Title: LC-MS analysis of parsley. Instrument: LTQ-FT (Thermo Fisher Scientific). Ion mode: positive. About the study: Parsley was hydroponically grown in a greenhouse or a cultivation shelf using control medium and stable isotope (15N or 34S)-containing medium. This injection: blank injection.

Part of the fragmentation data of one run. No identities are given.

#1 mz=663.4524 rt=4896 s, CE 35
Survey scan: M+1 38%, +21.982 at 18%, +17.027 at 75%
495.2595 (7)
496.4461 (6)
551.2731 (42)
552.3900 (53)
606.7515 (3)
607.3975 (68)
608.4387 (100)
645.7596 (2)

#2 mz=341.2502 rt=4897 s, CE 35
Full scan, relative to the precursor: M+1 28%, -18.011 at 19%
247.2610 (5)
301.3300 (2)
307.3047 (9)
314.3708 (4)
324.7109 (55)
325.3340 (100)

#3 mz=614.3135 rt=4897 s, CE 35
351.3619 (11)
384.1658 (10)
412.3485 (10)
523.9743 (10)
533.6453 (12)
535.5359 (14)
539.6673 (11)
551.5043 (13)
567.6582 (18)
573.0815 (11)
595.5923 (100)
596.4802 (64)
604.4082 (27)
605.7735 (10)

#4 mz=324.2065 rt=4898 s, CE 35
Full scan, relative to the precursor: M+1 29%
212.1191 (4)
268.1700 (100)

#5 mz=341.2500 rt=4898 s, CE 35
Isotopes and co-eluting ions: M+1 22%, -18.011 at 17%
247.2782 (3)
307.2578 (7)
325.2964 (100)

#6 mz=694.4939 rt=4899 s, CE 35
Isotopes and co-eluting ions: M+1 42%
607.3728 (6)
615.7641 (2)
662.8713 (9)
663.5248 (100)
676.5800 (3)

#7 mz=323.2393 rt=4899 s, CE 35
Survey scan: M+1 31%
106.9883 (10)
135.0493 (23)
143.0655 (10)
161.0401 (12)
163.0596 (18)
169.1483 (10)
183.0283 (16)
197.0398 (11)
245.2361 (23)
253.2383 (13)
265.1931 (13)
287.3148 (19)
305.2803 (100)
308.2780 (15)

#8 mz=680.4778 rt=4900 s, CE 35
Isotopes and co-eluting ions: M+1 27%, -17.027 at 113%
284.3335 (10)
351.0354 (10)
428.6964 (11)
574.4555 (29)
609.0344 (11)
611.8900 (15)
617.6183 (17)
625.1445 (18)
634.4250 (13)
648.0425 (29)
656.9802 (13)
661.7498 (32)
662.4020 (100)
663.4805 (49)

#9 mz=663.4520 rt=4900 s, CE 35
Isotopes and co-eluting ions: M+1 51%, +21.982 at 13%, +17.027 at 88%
495.2535 (4)
496.4081 (6)
551.2851 (51)
552.3053 (47)
607.4008 (94)
608.4933 (100)
645.4855 (2)
646.5952 (3)

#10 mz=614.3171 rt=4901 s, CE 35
362.2770 (13)
511.5503 (15)
517.0964 (22)
528.3852 (18)
555.4122 (30)
561.9368 (19)
567.7142 (22)
569.3837 (25)
573.0627 (29)
581.7131 (19)
595.1719 (100)
596.2609 (47)
596.9341 (32)
606.1086 (17)

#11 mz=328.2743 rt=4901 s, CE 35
96.9683 (3)
128.9070 (6)
143.0495 (3)
154.9789 (3)
198.9711 (3)
214.2157 (5)
226.8899 (4)
228.0908 (6)
249.2021 (5)
251.9130 (4)
282.2735 (7)
286.9866 (4)
309.2932 (19)
310.3547 (100)

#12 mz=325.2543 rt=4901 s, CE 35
109.0309 (3)
117.0526 (2)
123.1498 (2)
169.0087 (2)
171.1477 (4)
185.0898 (4)
213.1483 (4)
225.0767 (2)
247.2301 (10)
268.1688 (29)
269.2034 (100)
279.1812 (2)
289.2444 (3)
307.2402 (32)

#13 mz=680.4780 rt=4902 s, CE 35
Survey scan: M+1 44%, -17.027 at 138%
549.1584 (19)
584.3085 (14)
620.6309 (18)
627.2943 (20)
633.9820 (19)
648.3268 (35)
652.8118 (14)
657.1036 (28)
659.5583 (15)
661.2635 (100)
662.2733 (73)
663.1575 (45)
671.2415 (26)
671.9940 (19)

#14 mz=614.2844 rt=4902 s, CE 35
373.3589 (20)
384.8568 (21)
440.3531 (19)
547.1251 (32)
552.0737 (19)
555.4635 (35)
558.0612 (20)
567.9154 (51)
578.9697 (18)
581.9194 (26)
595.5178 (100)
596.5854 (48)
602.6544 (19)
604.8231 (37)

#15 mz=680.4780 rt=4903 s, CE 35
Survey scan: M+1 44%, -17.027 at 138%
399.3388 (24)
491.4800 (18)
503.3699 (36)
567.3959 (23)
617.6668 (19)
621.4722 (26)
630.2150 (18)
635.5435 (60)
636.9922 (78)
638.8140 (26)
645.4766 (35)
662.6981 (35)
663.5774 (100)
664.4194 (29)

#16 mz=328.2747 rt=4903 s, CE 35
143.1063 (3)
143.9818 (3)
199.9879 (2)
213.1779 (2)
214.1811 (5)
227.0869 (4)
228.1268 (3)
249.2494 (3)
250.2337 (12)
282.2548 (5)
292.2852 (3)
309.1794 (9)
310.2896 (100)
311.2370 (3)

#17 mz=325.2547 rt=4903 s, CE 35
109.0407 (3)
135.1188 (2)
157.0519 (4)
169.1426 (2)
170.9313 (3)
185.1374 (2)
213.2509 (3)
225.0829 (3)
247.2529 (13)
268.2225 (31)
269.2682 (100)
279.2271 (2)
289.2297 (2)
307.3572 (34)

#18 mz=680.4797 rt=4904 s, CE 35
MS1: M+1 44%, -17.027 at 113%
283.1972 (18)
416.4305 (17)
421.4307 (18)
483.7404 (21)
497.9522 (16)
534.5638 (19)
567.3388 (18)
621.4105 (20)
651.9722 (17)
662.5418 (100)
663.8516 (21)
667.9041 (22)
670.8192 (31)
675.0995 (22)

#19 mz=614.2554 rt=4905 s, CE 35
407.3694 (14)
415.2551 (16)
434.8840 (17)
473.0400 (15)
484.2020 (29)
510.0295 (26)
523.3625 (16)
568.0967 (46)
577.6898 (25)
583.9422 (14)
595.3643 (71)
596.4407 (100)
597.2090 (20)
599.9553 (18)

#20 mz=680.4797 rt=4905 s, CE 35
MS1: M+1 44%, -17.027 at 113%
391.2959 (22)
463.4005 (38)
516.0253 (25)
537.9972 (21)
545.2164 (28)
551.5901 (20)
570.3878 (21)
605.6584 (23)
636.9944 (26)
640.0027 (38)
658.1158 (25)
662.7344 (81)
663.5271 (100)
664.4670 (24)

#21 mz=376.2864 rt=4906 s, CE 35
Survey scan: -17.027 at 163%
222.2763 (8)
261.2503 (8)
269.1267 (10)
291.9401 (9)
313.3048 (25)
320.1864 (13)
330.3204 (14)
335.0730 (36)
341.0737 (96)
348.1566 (32)
354.8689 (9)
357.7349 (15)
358.3428 (100)
359.0583 (89)

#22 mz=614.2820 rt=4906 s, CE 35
221.0597 (23)
359.1648 (28)
381.7545 (46)
382.3934 (33)
494.7638 (38)
518.3752 (24)
567.9260 (55)
568.6130 (24)
578.6451 (74)
582.1941 (41)
586.7223 (33)
595.5720 (100)
596.8334 (49)
604.7772 (29)

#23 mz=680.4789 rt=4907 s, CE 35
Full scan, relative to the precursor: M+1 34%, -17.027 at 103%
276.2029 (6)
366.4085 (6)
377.2700 (4)
397.3591 (5)
399.0524 (6)
407.3367 (5)
519.4759 (6)
573.6999 (5)
622.7144 (4)
623.8207 (13)
645.7896 (9)
663.3322 (100)
664.4630 (6)
670.1879 (9)

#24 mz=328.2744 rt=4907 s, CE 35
111.0910 (4)
130.0409 (3)
143.0509 (3)
212.9953 (4)
214.0789 (6)
228.1777 (4)
249.0567 (4)
250.2184 (10)
282.2939 (9)
286.7977 (6)
292.2745 (5)
309.3147 (28)
310.2372 (100)
311.3038 (5)

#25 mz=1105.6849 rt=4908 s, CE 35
739.0347 (43)
758.1769 (51)
842.7677 (30)
854.7328 (31)
870.8982 (39)
1041.4270 (33)
1059.6501 (72)
1087.7722 (100)

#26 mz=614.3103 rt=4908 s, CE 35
394.3432 (19)
398.3575 (16)
439.2808 (35)
513.3002 (21)
518.4656 (18)
539.6212 (19)
570.6209 (20)
577.7834 (46)
578.6691 (17)
581.6423 (22)
586.8384 (17)
595.4657 (47)
596.4620 (100)
599.9146 (27)

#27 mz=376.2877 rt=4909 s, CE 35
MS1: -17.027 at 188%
171.1850 (19)
295.1892 (39)
317.0797 (17)
320.1209 (43)
327.3107 (48)
331.7951 (35)
335.1022 (35)
338.3283 (19)
341.3112 (98)
352.8866 (21)
357.4306 (100)
359.2226 (44)
366.9093 (30)
367.7666 (48)

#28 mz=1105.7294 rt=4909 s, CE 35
675.3415 (88)
977.1251 (46)
997.5367 (69)
1017.1548 (42)
1036.8933 (100)
1065.6116 (15)
1071.0443 (63)
1073.4694 (43)
1085.2626 (21)
1088.5065 (46)

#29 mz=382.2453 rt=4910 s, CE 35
321.3483 (2)
323.2807 (3)
341.0785 (3)
346.3528 (4)
363.2564 (100)
364.2503 (51)
365.3083 (5)
372.9743 (2)

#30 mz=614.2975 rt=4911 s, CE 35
234.0255 (26)
346.3228 (22)
459.3950 (17)
481.9207 (23)
517.1846 (22)
525.1629 (21)
567.8447 (75)
581.4614 (21)
586.5551 (26)
591.1221 (23)
595.6414 (100)
596.2849 (47)
597.6557 (34)
605.8294 (32)

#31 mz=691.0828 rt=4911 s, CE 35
434.4132 (22)
510.0352 (20)
568.3336 (24)
595.1274 (24)
604.1586 (52)
628.8576 (22)
636.1529 (42)
639.1235 (21)
647.3470 (23)
655.5284 (46)
659.6193 (22)
672.5464 (100)
673.6525 (30)
682.4460 (71)

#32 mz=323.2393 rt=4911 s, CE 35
106.9516 (14)
134.9437 (21)
157.1492 (14)
163.1776 (14)
169.0481 (16)
183.1219 (24)
245.3087 (27)
253.2188 (12)
277.1147 (15)
281.3488 (16)
287.2015 (21)
305.2944 (100)
308.3782 (13)
314.3564 (12)

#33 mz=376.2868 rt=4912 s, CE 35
168.9640 (13)
193.1151 (13)
207.9525 (14)
255.1609 (14)
272.1305 (13)
298.9666 (11)
320.9457 (16)
331.2496 (14)
335.2587 (45)
341.1900 (75)
357.8105 (100)
359.3643 (66)
367.0653 (58)
367.9115 (12)

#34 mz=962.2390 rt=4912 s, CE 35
597.2016 (29)
649.8384 (32)
721.5782 (65)
728.5437 (61)
752.1382 (26)
803.9711 (25)
890.6731 (20)
892.9434 (22)
904.0045 (25)
915.2784 (47)
920.7641 (66)
926.0112 (41)
943.4144 (100)
945.7493 (40)

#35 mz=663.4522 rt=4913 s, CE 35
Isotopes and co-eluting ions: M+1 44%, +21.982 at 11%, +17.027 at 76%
495.3088 (6)
551.4036 (49)
607.3764 (100)

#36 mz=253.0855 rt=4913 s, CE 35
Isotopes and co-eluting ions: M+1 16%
122.9894 (4)
129.0000 (7)
136.9093 (5)
150.9874 (100)
177.0204 (4)
179.0775 (4)
193.0446 (10)
197.1660 (8)
207.1423 (8)
212.1939 (6)
225.1717 (16)
232.0205 (5)
235.1222 (23)
238.0503 (9)

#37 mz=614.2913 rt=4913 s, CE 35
267.1716 (13)
416.9406 (13)
425.0039 (13)
481.2266 (17)
483.1451 (15)
567.3989 (30)
568.3168 (37)
570.3834 (16)
572.4214 (16)
577.5427 (15)
595.0308 (20)
596.1926 (100)
597.5621 (36)
605.1079 (16)

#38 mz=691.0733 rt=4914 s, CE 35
482.1995 (24)
485.2349 (40)
547.4377 (36)
560.2057 (23)
592.9920 (20)
595.9787 (22)
625.1169 (50)
631.4269 (39)
644.9792 (23)
669.3638 (29)
672.7803 (100)
673.8492 (41)
680.4946 (32)
681.2345 (30)

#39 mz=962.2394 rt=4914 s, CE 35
585.9917 (24)
630.7877 (25)
703.4850 (13)
769.4556 (31)
789.9026 (16)
808.3033 (15)
869.1136 (19)
900.8365 (31)
916.0458 (17)
925.7973 (12)
929.9358 (12)
941.5528 (27)
943.6503 (100)
944.5184 (20)

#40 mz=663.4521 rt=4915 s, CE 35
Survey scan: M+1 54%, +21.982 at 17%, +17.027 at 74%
495.2796 (6)
551.3685 (49)
607.3565 (100)

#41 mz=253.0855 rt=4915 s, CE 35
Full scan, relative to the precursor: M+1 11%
123.0386 (4)
128.9937 (8)
150.9480 (100)
152.0518 (10)
161.0025 (6)
169.0610 (5)
177.0415 (4)
178.9361 (5)
194.8931 (8)
197.2454 (8)
217.1204 (6)
225.0996 (10)
234.9437 (29)
238.0649 (23)

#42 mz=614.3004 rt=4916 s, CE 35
237.0336 (16)
307.8659 (11)
368.3253 (15)
409.4468 (13)
452.7058 (21)
507.1364 (13)
530.6543 (16)
557.5493 (12)
568.0211 (38)
572.1719 (25)
573.2690 (24)
595.8334 (100)
596.6274 (31)
604.7996 (62)

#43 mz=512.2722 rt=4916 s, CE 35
371.1030 (41)
381.1650 (48)
389.4753 (36)
405.7231 (79)
438.4160 (38)
439.6611 (40)
441.9715 (37)
448.6752 (46)
454.2880 (36)
476.3604 (34)
493.4764 (44)
494.5333 (100)
495.4715 (81)
497.9012 (52)

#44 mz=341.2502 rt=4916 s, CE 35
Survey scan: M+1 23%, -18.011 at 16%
108.9971 (3)
121.0246 (3)
135.0554 (7)
147.1478 (4)
149.1115 (4)
161.0873 (5)
173.0328 (3)
174.9864 (4)
231.1978 (3)
296.2260 (3)
305.2617 (3)
306.2694 (3)
323.3097 (93)
324.3032 (100)

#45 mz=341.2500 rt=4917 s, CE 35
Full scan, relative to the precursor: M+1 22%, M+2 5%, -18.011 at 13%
109.0688 (2)
121.0668 (4)
135.1366 (4)
149.0996 (2)
245.2577 (2)
247.2863 (5)
323.2580 (100)

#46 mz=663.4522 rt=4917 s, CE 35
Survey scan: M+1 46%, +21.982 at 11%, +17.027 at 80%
495.3704 (7)
551.3743 (53)
607.3708 (100)

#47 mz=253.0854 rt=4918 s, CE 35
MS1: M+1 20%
129.0911 (6)
150.9807 (100)
152.1158 (7)
175.0668 (5)
176.9750 (5)
179.1071 (5)
197.1901 (10)
211.1647 (8)
212.1247 (4)
225.1837 (16)
232.0201 (4)
235.2176 (24)
238.0927 (14)
253.0870 (36)

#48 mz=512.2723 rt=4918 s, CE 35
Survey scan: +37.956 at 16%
327.8517 (36)
341.2350 (35)
386.1804 (28)
390.9651 (79)
395.2557 (31)
423.6636 (39)
437.2029 (30)
453.4855 (51)
468.4028 (66)
477.1950 (31)
480.0685 (58)
484.2575 (36)
493.3630 (76)
494.3192 (100)

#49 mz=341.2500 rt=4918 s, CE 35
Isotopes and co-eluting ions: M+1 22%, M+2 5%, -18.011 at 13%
109.1342 (3)
121.1163 (7)
135.0278 (7)
147.0792 (3)
149.1565 (4)
161.0259 (4)
163.0215 (3)
173.0206 (2)
204.1957 (2)
231.1777 (3)
305.3421 (2)
306.3718 (3)
323.3155 (89)
324.2833 (100)

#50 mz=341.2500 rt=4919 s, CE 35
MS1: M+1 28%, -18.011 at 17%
109.0720 (2)
121.0486 (4)
135.0841 (4)
149.0641 (2)
161.1506 (2)
217.1291 (2)
231.2772 (2)
247.2798 (5)
305.3447 (3)
323.2429 (100)

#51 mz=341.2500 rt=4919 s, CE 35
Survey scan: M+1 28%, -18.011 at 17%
109.0457 (2)
247.2162 (2)
307.2297 (8)
324.2875 (22)
325.3099 (100)

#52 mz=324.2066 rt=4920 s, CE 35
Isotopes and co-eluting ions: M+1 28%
212.1286 (3)
268.1656 (100)

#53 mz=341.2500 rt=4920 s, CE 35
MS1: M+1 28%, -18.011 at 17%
109.1088 (4)
121.0081 (5)
135.1374 (4)
136.0921 (3)
147.0077 (4)
149.1326 (3)
173.0984 (3)
175.1799 (3)
203.0745 (3)
247.2402 (6)
248.2921 (5)
314.3566 (5)
323.2856 (89)
324.2886 (100)

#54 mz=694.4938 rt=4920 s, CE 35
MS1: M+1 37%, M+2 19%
607.4239 (6)
663.4167 (100)

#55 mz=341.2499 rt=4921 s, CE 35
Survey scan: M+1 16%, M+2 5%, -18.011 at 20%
121.0759 (3)
135.1115 (5)
149.0889 (2)
160.9992 (2)
217.1468 (3)
231.2169 (3)
247.2336 (6)
305.3488 (3)
323.2579 (100)

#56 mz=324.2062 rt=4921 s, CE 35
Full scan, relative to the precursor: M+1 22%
212.1458 (3)
268.1639 (100)

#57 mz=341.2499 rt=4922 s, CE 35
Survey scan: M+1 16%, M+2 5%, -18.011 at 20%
247.1808 (3)
307.3522 (6)
324.2505 (18)
325.2540 (100)

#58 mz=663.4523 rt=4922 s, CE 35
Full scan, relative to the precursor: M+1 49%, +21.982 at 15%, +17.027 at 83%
495.3901 (5)
496.2790 (5)
551.3448 (42)
552.4033 (52)
607.3529 (83)
608.4440 (100)
646.5445 (3)

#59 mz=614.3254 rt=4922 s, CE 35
301.1316 (27)
355.3887 (22)
439.3077 (20)
441.3825 (18)
549.4185 (16)
567.9423 (20)
569.2105 (24)
570.0303 (16)
571.9165 (29)
577.7957 (28)
579.2172 (39)
582.3027 (24)
595.3721 (100)
596.3941 (76)

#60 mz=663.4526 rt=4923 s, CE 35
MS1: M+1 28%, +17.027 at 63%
495.4165 (5)
496.5068 (9)
551.3085 (48)
552.4164 (44)
607.3605 (100)
608.4811 (96)
646.6475 (4)

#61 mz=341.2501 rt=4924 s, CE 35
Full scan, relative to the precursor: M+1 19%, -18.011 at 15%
307.2800 (8)
325.2829 (100)

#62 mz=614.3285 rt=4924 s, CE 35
195.8661 (11)
394.3939 (13)
480.9332 (13)
485.2924 (12)
554.8839 (26)
568.0803 (33)
571.2869 (27)
574.7412 (16)
578.5289 (15)
579.3392 (13)
582.2747 (19)
595.6911 (100)
596.5996 (40)
597.6435 (13)

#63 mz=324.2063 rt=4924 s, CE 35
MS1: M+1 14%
212.0304 (4)
268.1586 (100)

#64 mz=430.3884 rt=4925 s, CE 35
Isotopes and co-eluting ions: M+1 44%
311.3376 (100)

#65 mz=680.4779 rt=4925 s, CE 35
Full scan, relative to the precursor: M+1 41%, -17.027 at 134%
292.2823 (18)
383.4440 (11)
482.3051 (16)
491.2111 (15)
525.1893 (13)
578.5169 (16)
605.1899 (11)
634.2643 (14)
639.0547 (10)
644.6428 (34)
648.6063 (12)
661.7901 (28)
662.4725 (100)
671.6406 (17)

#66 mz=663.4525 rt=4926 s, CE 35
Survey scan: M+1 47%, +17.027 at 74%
495.4114 (4)
496.3626 (6)
551.3706 (46)
552.3381 (52)
607.3681 (93)
608.4218 (100)
645.7550 (3)

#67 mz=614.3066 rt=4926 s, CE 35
324.3162 (16)
525.2788 (21)
536.9384 (20)
551.5842 (32)
568.2117 (45)
571.9346 (19)
577.6323 (20)
579.0763 (17)
592.0807 (18)
592.8405 (30)
595.8434 (100)
596.6565 (33)
597.5376 (34)
605.8458 (24)

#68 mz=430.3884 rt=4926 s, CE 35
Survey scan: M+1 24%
311.3379 (100)
412.3342 (3)

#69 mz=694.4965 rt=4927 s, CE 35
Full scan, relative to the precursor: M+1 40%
607.3410 (5)
663.4168 (100)
675.6498 (3)

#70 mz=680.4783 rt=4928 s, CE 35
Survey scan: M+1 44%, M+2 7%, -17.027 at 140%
341.0382 (38)
474.3879 (22)
509.5705 (16)
627.4744 (22)
629.3018 (28)
634.2390 (31)
638.3237 (18)
642.2106 (20)
644.5475 (24)
655.9135 (21)
657.1905 (31)
661.5987 (76)
662.5545 (100)
663.2960 (38)

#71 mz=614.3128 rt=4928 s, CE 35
374.3264 (32)
381.4025 (34)
397.0276 (28)
500.3544 (27)
526.4948 (35)
536.8986 (35)
555.8381 (31)
567.4951 (29)
569.4249 (49)
572.9797 (41)
595.4185 (100)
596.3769 (94)
597.4111 (27)
605.5726 (37)

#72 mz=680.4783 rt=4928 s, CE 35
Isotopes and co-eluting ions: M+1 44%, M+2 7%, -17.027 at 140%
293.2906 (9)
395.4059 (11)
523.0972 (14)
577.3504 (8)
619.5092 (16)
621.4309 (9)
635.0196 (13)
645.4133 (24)
649.1161 (10)
653.7688 (8)
657.9858 (16)
663.6110 (100)
664.5169 (15)
671.9312 (12)

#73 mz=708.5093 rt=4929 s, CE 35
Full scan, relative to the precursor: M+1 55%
607.4313 (14)
663.4293 (100)
690.3915 (5)

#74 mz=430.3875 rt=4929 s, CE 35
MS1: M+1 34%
311.3077 (100)
384.3728 (3)
412.3507 (3)

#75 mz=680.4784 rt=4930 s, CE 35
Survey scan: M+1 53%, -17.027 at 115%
309.1295 (26)
455.1153 (25)
473.4091 (17)
487.0237 (19)
494.4166 (22)
549.6353 (38)
565.5112 (27)
634.3367 (29)
635.4005 (43)
638.9111 (18)
642.4992 (25)
661.6705 (59)
662.6324 (100)
663.4724 (20)

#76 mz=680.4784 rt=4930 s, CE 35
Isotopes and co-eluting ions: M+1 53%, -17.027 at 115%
481.0593 (8)
551.2906 (13)
601.8956 (7)
603.4531 (9)
617.2673 (9)
621.4464 (8)
635.1895 (12)
645.7651 (8)
650.4716 (10)
651.1400 (8)
657.8740 (10)
662.6225 (23)
663.5362 (100)
672.9241 (19)

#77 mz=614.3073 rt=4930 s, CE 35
327.2748 (19)
395.1625 (17)
480.8914 (20)
539.4867 (19)
541.7880 (19)
568.4360 (36)
570.3714 (17)
572.2181 (19)
573.4373 (27)
577.3488 (19)
582.1482 (24)
595.4325 (70)
596.1895 (100)
597.0126 (61)

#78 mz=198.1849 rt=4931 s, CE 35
69.0563 (43)
80.9344 (41)
82.9669 (100)
93.0513 (43)
94.9963 (56)
97.0131 (97)
100.0928 (30)
107.0728 (62)
111.0592 (36)
114.0717 (31)
121.0672 (29)
128.1044 (25)
139.0977 (18)
180.1688 (27)

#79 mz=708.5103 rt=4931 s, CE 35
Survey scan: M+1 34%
607.4356 (23)
615.5092 (3)
648.3251 (3)
662.9642 (23)
663.5927 (100)
676.3831 (2)
690.0744 (4)
690.6859 (3)

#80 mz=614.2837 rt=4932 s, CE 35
323.3339 (17)
324.3988 (18)
366.9717 (19)
397.2760 (21)
401.2146 (21)
487.1676 (19)
508.5543 (26)
516.9406 (18)
523.4752 (18)
551.3181 (23)
553.6719 (26)
568.1041 (60)
595.9034 (76)
596.8340 (100)

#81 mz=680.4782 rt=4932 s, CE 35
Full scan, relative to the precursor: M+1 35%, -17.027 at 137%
267.1307 (20)
349.1593 (11)
354.7359 (9)
391.4066 (12)
449.3035 (12)
495.4174 (10)
590.3364 (13)
593.4866 (9)
620.6502 (22)
635.4943 (10)
639.2964 (20)
640.3435 (38)
645.7348 (16)
663.4547 (100)

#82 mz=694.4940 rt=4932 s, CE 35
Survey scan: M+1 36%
607.4428 (10)
662.9044 (8)
663.5063 (100)
676.2505 (3)
677.3187 (3)

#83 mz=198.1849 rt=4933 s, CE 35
69.0486 (52)
81.0154 (53)
83.0667 (91)
93.0372 (41)
94.9858 (66)
97.0572 (100)
100.0905 (25)
106.9719 (70)
111.0305 (33)
114.1538 (25)
121.0902 (43)
125.0329 (22)
128.0321 (32)
180.1819 (25)

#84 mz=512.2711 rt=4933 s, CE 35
280.2661 (19)
367.3849 (16)
376.0841 (35)
423.4626 (15)
438.3889 (34)
452.7314 (56)
453.5512 (22)
454.4498 (16)
481.7786 (30)
483.7496 (23)
493.5677 (22)
494.2386 (100)
495.2664 (38)
503.0651 (32)

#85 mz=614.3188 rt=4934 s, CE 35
367.2879 (31)
369.3602 (42)
547.5652 (29)
551.1184 (50)
567.6826 (42)
568.4224 (38)
572.8533 (34)
578.3897 (32)
581.4646 (41)
585.2518 (34)
593.6071 (46)
595.7045 (100)
596.5801 (91)
605.4230 (61)

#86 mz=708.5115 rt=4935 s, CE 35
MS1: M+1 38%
607.3306 (18)
663.4465 (100)
690.4117 (4)

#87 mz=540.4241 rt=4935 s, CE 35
249.0351 (4)
283.3475 (100)
300.2491 (7)
327.0510 (10)
366.4014 (25)
410.6890 (11)
422.4283 (22)
491.5037 (3)
496.0264 (13)
498.7005 (6)
522.3442 (35)
523.1707 (12)
530.8854 (5)
536.9365 (3)

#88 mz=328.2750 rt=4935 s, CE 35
97.0777 (3)
129.1085 (6)
136.9974 (2)
143.0691 (3)
214.2351 (5)
228.2618 (4)
286.6909 (5)
292.2617 (5)
309.1560 (10)
310.2790 (100)

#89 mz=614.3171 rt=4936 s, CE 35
386.4155 (17)
395.2634 (22)
415.3566 (22)
446.7109 (21)
449.4562 (36)
521.7203 (22)
555.4092 (27)
559.8890 (20)
567.8104 (53)
569.1595 (20)
572.5289 (20)
595.5645 (100)
596.4254 (39)
597.1350 (37)

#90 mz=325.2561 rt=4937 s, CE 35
94.8749 (3)
120.9433 (2)
169.2047 (2)
171.0800 (3)
185.0650 (3)
211.0698 (3)
213.1400 (4)
247.2712 (9)
249.1122 (3)
268.1388 (28)
269.1376 (100)
283.8062 (2)
297.0788 (2)
307.2223 (29)

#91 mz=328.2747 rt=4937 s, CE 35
95.1342 (2)
129.0441 (4)
143.0773 (2)
144.0671 (2)
156.1633 (3)
214.1464 (5)
227.0460 (3)
228.0992 (5)
249.1366 (3)
282.2235 (4)
286.9618 (3)
292.2533 (4)
309.2636 (13)
310.2688 (100)
